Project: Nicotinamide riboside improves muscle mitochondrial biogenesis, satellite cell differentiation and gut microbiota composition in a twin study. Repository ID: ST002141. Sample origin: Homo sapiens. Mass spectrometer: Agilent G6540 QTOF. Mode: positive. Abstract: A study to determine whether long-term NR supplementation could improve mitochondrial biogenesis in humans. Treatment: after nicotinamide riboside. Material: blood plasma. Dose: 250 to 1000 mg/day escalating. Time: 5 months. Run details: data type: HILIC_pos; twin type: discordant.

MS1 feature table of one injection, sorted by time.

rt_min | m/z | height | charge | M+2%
0.23 | 334.307 | 6.4e2 | - | -
0.23 | 410.349 | 5.6e2 | - | -
0.24 | 322.283 | 6.6e2 | - | -
0.24 | 372.275 | 6.1e2 | - | -
0.24 | 396.328 | 4.5e2 | - | -
0.24 | 170.127 | 4.5e2 | - | -
0.25 | 214.183 | 8.1e2 | - | -
0.25 | 566.570 | 4.6e2 | - | -
0.25 | 340.262 | 4.2e2 | - | -
0.26 | 272.235 | 6.8e2 | - | -
0.26 | 155.117 | 4.8e2 | - | -
0.26 | 294.252 | 4.4e2 | - | -
0.27 | 227.173 | 1.8e3 | - | -
0.27 | 92.933 | 4.7e2 | - | -
0.27 | 392.345 | 4.5e2 | - | -
0.28 | 440.384 | 6.8e2 | - | -
0.28 | 311.185 | 3.9e2 | - | -
0.29 | 300.203 | 6.6e2 | - | -
0.29 | 185.165 | 4.6e2 | - | -
0.29 | 244.263 | 4.5e2 | - | -
0.29 | 528.430 | 4.4e2 | - | -
0.29 | 164.143 | 4.2e2 | - | -
0.31 | 234.221 | 8.5e2 | - | -
0.31 | 90.935 | 7.7e2 | - | -
0.31 | 209.162 | 6.7e2 | - | -
0.31 | 230.173 | 6.1e2 | - | -
0.31 | 200.166 | 5.0e2 | - | -
0.31 | 128.108 | 4.0e2 | - | -
0.31 | 172.098 | 3.9e2 | - | -
0.32 | 243.207 | 8.3e2 | - | -
0.32 | 408.330 | 4.6e2 | - | -
0.32 | 435.176 | 4.3e2 | - | -
0.32 | 225.123 | 4.1e2 | - | -
0.32 | 174.956 | 4.1e2 | - | -
0.33 | 351.326 | 7.5e2 | - | -
0.33 | 279.159 | 4.9e2 | - | -
0.33 | 629.503 | 4.5e2 | - | -
0.33 | 124.039 | 3.9e2 | - | -
0.34 | 289.293 | 6.4e2 | - | -
0.34 | 347.318 | 6.0e2 | - | -
0.34 | 123.055 | 4.7e2 | - | -
0.34 | 498.395 | 4.4e2 | - | -
0.34 | 202.178 | 4.3e2 | - | -
0.34 | 462.322 | 3.8e2 | - | -
0.35 | 223.214 | 4.1e2 | - | -
0.35 | 142.122 | 3.8e2 | - | -
0.36 | 336.321 | 2.1e3 | - | -
0.36 | 365.344 | 6.9e2 | - | -
0.36 | 127.087 | 6.1e2 | - | -
0.36 | 156.137 | 4.7e2 | - | -
0.36 | 169.086 | 4.7e2 | - | -
0.36 | 364.144 | 4.6e2 | - | -
0.36 | 472.369 | 4.0e2 | - | -
0.37 | 121.088 | 6.5e2 | - | -
0.37 | 139.050 | 6.4e2 | - | -
0.37 | 454.376 | 5.9e2 | - | -
0.37 | 272.230 | 5.3e2 | - | -
0.37 | 453.342 | 5.2e2 | - | -
0.37 | 126.109 | 4.8e2 | - | -
0.37 | 152.071 | 3.8e2 | - | -
0.38 | 209.166 | 5.8e2 | - | -
0.38 | 343.298 | 5.8e2 | - | -
0.38 | 157.170 | 5.0e2 | - | -
0.38 | 566.569 | 4.5e2 | - | -
0.39 | 394.317 | 4.5e2 | - | -
0.39 | 925.017 | 3.7e2 | - | -
0.40 | 347.313 | 5.2e2 | - | -
0.41 | 199.130 | 1.1e3 | - | -
0.41 | 280.238 | 5.7e2 | - | -
0.43 | 898.782 | 2.1e3 | - | -
0.43 | 543.443 | 2.0e3 | - | -
0.43 | 846.755 | 1.7e3 | - | -
0.44 | 900.796 | 1.8e3 | - | -
0.44 | 383.332 | 1.6e3 | - | -
0.45 | 630.330 | 2.0e3 | - | -
0.45 | 385.347 | 1.7e3 | - | -
0.46 | 492.321 | 2.1e3 | - | -
0.46 | 520.407 | 1.8e3 | - | -
0.46 | 541.451 | 1.8e3 | - | -
0.46 | 607.254 | 1.8e3 | - | -
0.46 | 209.155 | 1.8e3 | - | -
0.46 | 214.180 | 1.1e3 | - | -
0.46 | 602.434 | 9.5e2 | - | -
0.47 | 225.186 | 1.9e3 | - | -
0.47 | 368.244 | 1.9e3 | - | -
0.47 | 251.071 | 1.6e3 | - | -
0.47 | 239.162 | 1.5e3 | - | -
0.47 | 616.463 | 1.4e3 | - | -
0.47 | 700.370 | 1.3e3 | - | -
0.47 | 213.146 | 1.1e3 | - | -
0.47 | 391.345 | 9.8e2 | - | -
0.48 | 302.139 | 2.1e3 | - | -
0.48 | 636.356 | 2.1e3 | - | -
0.48 | 357.205 | 2.0e3 | - | -
0.48 | 150.128 | 1.6e3 | - | -
0.48 | 335.220 | 1.5e3 | - | -
0.48 | 331.190 | 1.4e3 | - | -
0.49 | 359.222 | 2.1e3 | - | -
0.49 | 586.450 | 1.6e3 | - | -
0.49 | 378.212 | 1.4e3 | - | -
